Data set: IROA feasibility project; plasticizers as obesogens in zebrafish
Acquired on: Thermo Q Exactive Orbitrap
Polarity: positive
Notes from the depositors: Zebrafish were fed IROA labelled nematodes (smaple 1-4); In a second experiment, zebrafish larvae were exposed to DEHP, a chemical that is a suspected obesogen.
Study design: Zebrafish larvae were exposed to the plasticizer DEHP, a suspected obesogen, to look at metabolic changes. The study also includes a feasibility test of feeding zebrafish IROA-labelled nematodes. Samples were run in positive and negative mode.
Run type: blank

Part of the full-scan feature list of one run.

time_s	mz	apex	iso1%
816	309.205	1.9e4	-
816	454.374	1.8e4	-
816	181.159	4.1e4	-
816	83.041	2.0e4	-
817	89.506	5.3e4	-
817	437.205	7.5e4	24
817	457.301	7.0e4	23
817	430.292	6.2e4	22
817	499.314	3.5e4	38
817	231.137	1.8e4	-
817	257.210	1.7e4	-
817	819.471	1.6e4	-
818	275.221	2.6e4	-
818	239.615	2.3e4	-
818	309.182	1.7e4	-
818	271.227	6.2e4	16
818	255.232	2.2e4	-
819	79.018	7.1e4	-
819	231.174	1.6e4	-
819	89.060	1.6e4	-
819	178.112	2.7e4	-
820	264.253	1.2e5	17
820	107.070	3.2e4	-
820	292.283	1.6e4	-
820	89.506	5.3e4	-
820	437.193	2.0e4	-
820	278.269	1.8e4	-
821	117.070	3.5e4	-
821	153.127	3.9e4	-
821	82.022	2.7e4	-
821	79.018	7.7e4	-
821	91.504	1.6e4	-
821	346.332	2.3e4	-
822	251.128	4.8e4	-
822	170.097	4.3e4	-
822	159.138	3.9e4	-
822	84.058	3.2e4	-
822	177.054	2.6e4	-
822	293.209	1.6e4	-
822	90.507	3.6e4	-
822	273.109	2.6e4	-
823	300.290	2.1e4	-
824	322.271	7.9e4	21
824	282.279	7.8e4	23
824	79.018	7.2e4	-
824	89.506	4.7e4	-
824	265.215	3.5e4	-
824	287.198	2.3e4	-
824	261.242	1.7e4	-
824	394.327	1.6e4	-
824	240.232	9.8e4	21
824	211.206	4.7e4	16
824	397.292	2.8e4	-
824	238.253	1.6e4	-
825	271.227	5.6e4	18
825	357.299	3.1e4	-
825	263.163	1.8e4	-
825	79.018	5.9e4	-
826	117.070	4.6e4	-
826	89.506	4.1e4	-
826	297.241	3.1e4	-
827	82.022	2.2e4	-
827	319.224	1.9e4	-
827	255.232	4.3e4	-
827	338.229	2.5e4	-
827	214.216	1.8e4	-
827	257.190	2.0e4	-
828	370.201	6.3e4	29
828	356.184	4.9e4	-
828	363.099	2.5e4	-
828	325.144	1.3e5	21
828	197.096	7.0e4	19
828	82.022	2.1e4	-
828	79.018	6.7e4	-
828	267.195	4.2e4	-
829	89.507	4.9e4	-
829	277.178	4.0e4	-
829	294.206	1.6e4	-
829	221.117	7.0e4	14
829	164.930	2.0e4	-
830	84.058	3.5e4	-
830	258.242	3.3e4	-
830	83.039	1.6e4	-
830	237.184	4.6e4	-
830	260.201	4.2e4	-
830	83.041	2.3e4	-
831	219.174	8.1e4	15
831	125.060	3.5e4	-
831	163.111	3.0e4	-
831	90.507	3.2e4	-
831	444.333	2.7e4	29
831	82.022	2.3e4	-
832	210.167	2.0e4	-
832	413.265	2.3e4	-
833	84.058	3.3e4	-
833	397.292	2.0e4	-
833	357.299	2.2e4	-
833	193.158	3.3e4	-
834	355.069	2.5e4	36
834	415.088	2.2e4	-
